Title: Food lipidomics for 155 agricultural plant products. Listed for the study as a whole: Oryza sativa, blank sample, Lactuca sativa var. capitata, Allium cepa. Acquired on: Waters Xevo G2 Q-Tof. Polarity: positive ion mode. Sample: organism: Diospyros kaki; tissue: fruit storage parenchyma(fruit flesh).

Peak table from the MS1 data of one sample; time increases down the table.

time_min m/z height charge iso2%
10.20 790.663 1.6e3 - -
10.21 1032.844 2.2e3 - -
10.22 791.668 1.4e3 - -
10.22 1004.817 8.5e2 - -
10.23 1006.826 2.6e3 1 12
10.25 1033.853 8.4e2 - -
10.27 791.657 9.8e2 - -
10.28 1031.840 2.8e3 - -
10.28 392.287 8.6e2 - -
10.32 791.655 9.4e2 - -
10.32 1030.845 8.4e2 - -
10.33 170.130 1.1e3 - -
10.36 790.665 9.6e2 - -
10.38 147.932 1.0e3 - -
10.38 1005.831 1.8e3 - -
10.40 190.957 9.0e2 - -
10.45 391.284 1.7e3 - -
10.45 1005.830 1.3e3 - -
10.49 1033.858 8.4e2 - -
10.50 1005.842 1.0e3 - -
10.50 188.957 9.2e2 - -
10.52 147.932 8.4e2 - -
10.58 169.134 1.2e3 - -
10.67 149.934 9.6e2 - -
10.67 1033.856 8.9e2 - -
10.70 391.284 1.7e3 - -
10.70 1033.864 1.4e3 - -
10.72 149.027 9.2e2 - -
10.73 427.373 8.6e2 - -
10.74 1006.892 8.4e2 - -
10.76 978.856 4.8e3 1 43
10.76 1033.849 1.1e3 - -
10.77 1005.873 3.9e3 - -
10.77 979.858 3.5e3 - -
10.78 1021.901 9.5e2 - -
10.79 1019.876 1.3e3 - -
10.79 147.935 8.8e2 - -
10.79 1020.893 1.4e3 - -
10.80 1004.871 4.7e3 - -
10.80 1045.898 1.0e3 - -
10.80 1046.901 1.2e3 - -
10.81 188.959 9.3e2 - -
10.82 1047.917 9.0e2 - -
10.83 979.847 1.6e3 - -
10.87 170.131 8.4e2 - -
10.92 391.285 1.2e3 1 -
10.95 149.932 1.0e3 - -
10.96 169.136 9.0e2 - -
11.00 391.286 1.2e3 - -
11.06 147.932 9.8e2 - -
11.06 128.106 9.1e2 - -
11.08 170.130 1.1e3 - -
11.13 169.135 9.7e2 - -
11.16 391.284 1.5e3 - -
11.27 111.089 8.9e2 - -
11.29 391.284 1.2e3 - -
11.33 1006.886 1.2e3 1 -
11.35 170.127 1.2e3 - -
11.36 147.932 1.0e3 - -
11.38 391.284 1.3e3 - -
11.40 188.959 9.0e2 - -
11.42 149.932 1.0e3 - -
11.46 169.135 1.0e3 - -
11.51 391.279 1.3e3 - -
11.52 170.130 1.4e3 - -
11.53 188.956 8.5e2 - -
11.58 170.130 1.4e3 - -
11.62 391.288 1.1e3 - -
11.65 391.283 1.7e3 - -
11.76 169.134 1.0e3 - -
11.77 190.958 9.7e2 - -
11.78 427.376 9.3e2 - -
11.84 147.932 1.1e3 - -
11.88 391.284 1.6e3 - -
11.92 190.959 8.9e2 - -
12.01 391.288 1.1e3 - -
12.11 170.131 1.1e3 - -
12.12 149.932 9.1e2 - -
12.16 170.127 1.1e3 - -
12.17 171.152 8.6e2 - -
12.18 391.279 1.2e3 - -
12.21 188.959 9.0e2 - -
12.22 169.134 1.1e3 - -
12.25 147.932 1.1e3 - -
12.31 149.024 9.0e2 - -
12.35 391.285 1.5e3 - -
12.36 169.133 1.1e3 - -
12.42 147.931 1.3e3 - -
12.42 391.280 1.3e3 - -
12.43 149.932 9.1e2 - -
12.46 170.130 1.1e3 - -
12.47 190.958 8.9e2 - -
12.52 149.932 8.4e2 - -
12.58 170.132 1.1e3 - -
12.58 147.932 9.6e2 - -
12.58 391.284 1.3e3 - -
12.64 149.933 9.8e2 - -
12.65 170.129 1.1e3 1 -
12.65 147.933 1.0e3 - -
12.71 190.958 9.3e2 - -
12.72 170.130 1.1e3 - -
12.91 147.931 1.2e3 - -
12.95 149.930 1.0e3 - -
13.02 188.956 1.0e3 - -
13.09 170.127 9.2e2 - -
13.17 144.982 8.6e2 - -
13.29 149.932 1.1e3 - -
13.40 146.982 1.1e3 - -
13.44 144.984 1.7e3 - -
13.52 149.930 8.9e2 - -
13.72 147.933 8.3e2 - -
13.91 149.931 1.0e3 - -
13.92 190.957 9.4e2 - -
13.94 190.960 8.8e2 - -
14.16 147.931 9.2e2 - -
14.30 190.958 9.3e2 - -
14.36 144.984 9.5e2 - -
14.42 144.978 8.6e2 - -
